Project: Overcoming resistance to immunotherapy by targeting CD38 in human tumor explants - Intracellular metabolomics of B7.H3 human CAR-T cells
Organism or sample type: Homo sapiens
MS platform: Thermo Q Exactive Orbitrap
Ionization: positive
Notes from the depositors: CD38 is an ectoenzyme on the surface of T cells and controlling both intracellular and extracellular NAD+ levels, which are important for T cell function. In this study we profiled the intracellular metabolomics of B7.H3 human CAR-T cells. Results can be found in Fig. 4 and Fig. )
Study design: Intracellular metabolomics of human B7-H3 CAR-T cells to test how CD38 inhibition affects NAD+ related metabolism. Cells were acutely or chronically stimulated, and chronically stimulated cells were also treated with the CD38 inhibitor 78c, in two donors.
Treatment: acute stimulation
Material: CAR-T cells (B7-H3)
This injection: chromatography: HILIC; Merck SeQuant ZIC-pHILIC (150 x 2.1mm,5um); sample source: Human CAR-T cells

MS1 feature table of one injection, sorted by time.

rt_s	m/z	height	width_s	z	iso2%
461	301.053	3.7e5	20	-	-
463	146.081	1.0e6	14	-	-
464	137.071	2.4e6	28	1	-
464	153.066	1.1e6	16	-	-
464	200.103	6.4e5	25	-	-
465	338.146	3.7e5	32	-	-
465	226.180	3.2e5	47	-	-
466	133.061	3.4e5	16	-	-
467	285.120	8.2e5	16	-	-
467	162.102	5.6e5	17	-	-
467	153.114	5.2e5	15	-	-
467	328.124	4.7e5	16	-	-
467	230.027	3.8e5	19	-	-
467	193.134	3.1e5	80	-	-
468	201.051	8.9e5	15	-	-
468	250.051	6.6e5	61	-	-
468	377.119	4.6e5	20	-	-
468	299.086	3.8e5	22	-	-
468	139.018	3.2e5	59	-	-
468	162.095	3.1e5	9	-	-
470	102.092	4.6e5	15	-	-
470	294.082	3.8e5	17	-	-
471	231.062	4.4e5	15	-	-
471	338.099	3.5e5	22	-	-
471	173.137	3.2e5	66	-	-
472	163.110	1.6e6	13	-	-
472	274.140	9.7e5	19	-	-
472	257.027	8.7e5	13	-	-
472	103.039	5.1e5	14	-	-
472	385.136	3.2e5	12	-	-
473	263.124	1.8e6	14	1	-
473	162.057	1.0e6	10	-	-
473	390.104	4.5e5	23	-	-
473	356.157	3.2e5	66	-	-
474	251.988	4.7e5	31	-	-
474	146.111	3.5e5	12	-	-
475	141.066	1.8e6	38	-	-
475	339.130	1.3e6	43	-	-
475	172.024	4.1e5	15	-	-
475	319.114	4.0e5	28	-	-
475	86.097	3.0e5	64	-	-
477	162.122	1.7e6	13	-	-
477	209.060	1.4e6	14	-	-
477	146.124	3.2e5	13	-	-
478	275.101	7.6e5	16	-	-
478	318.130	4.8e5	14	-	-
478	191.103	4.1e5	20	-	-
479	296.086	6.5e5	14	-	-
479	222.098	6.4e5	19	-	-
479	302.135	6.4e5	37	-	-
479	145.106	5.3e5	14	-	-
479	186.096	4.5e5	17	-	-
479	485.192	3.7e5	17	-	-
480	86.060	6.4e5	69	-	-
480	449.040	3.3e5	25	-	-
482	329.062	1.7e6	10	1	-
482	202.071	1.1e6	21	-	-
482	351.044	6.2e5	9	-	-
482	240.108	4.4e5	10	-	-
482	178.123	3.8e5	74	-	-
482	272.125	3.1e5	29	-	-
485	207.098	7.9e5	14	-	-
485	218.114	5.3e5	29	-	-
486	233.113	1.6e6	34	1	-
486	248.124	1.1e6	43	-	-
486	276.119	1.0e6	13	-	-
486	211.012	8.7e5	13	-	-
486	192.087	6.6e5	10	-	-
486	273.120	6.5e5	37	-	-
486	292.114	6.2e5	12	-	-
486	254.114	5.8e5	29	-	-
486	192.077	4.9e5	20	-	-
486	290.098	4.4e5	14	-	-
487	198.089	1.1e6	10	-	-
487	194.118	9.4e5	163	-	-
487	148.097	5.4e5	17	-	-
487	261.121	4.2e5	62	-	-
487	385.128	3.3e5	12	-	-
490	245.077	1.3e6	21	1	-
490	267.109	5.3e5	13	-	-
492	106.086	2.1e6	19	-	-
492	159.077	1.4e6	15	-	-
492	279.119	1.2e6	14	1	-
494	149.027	1.8e6	12	-	-
494	171.064	1.8e6	12	-	-
494	174.063	1.6e6	13	-	-
495	158.093	8.9e5	14	-	-
495	194.049	6.8e5	9	-	-
495	153.103	6.0e5	21	-	-
495	123.041	5.7e5	64	-	-
495	77.027	4.2e5	12	-	-
495	419.164	3.5e5	12	-	-
496	358.125	9.1e5	45	-	-
496	163.072	9.1e5	14	-	-
496	123.055	7.2e5	54	-	-
496	291.119	4.2e5	21	-	-
496	117.066	3.1e5	16	-	-
496	504.213	3.1e5	10	-	-
497	170.129	2.1e6	24	1	-
497	286.104	1.5e6	17	1	-
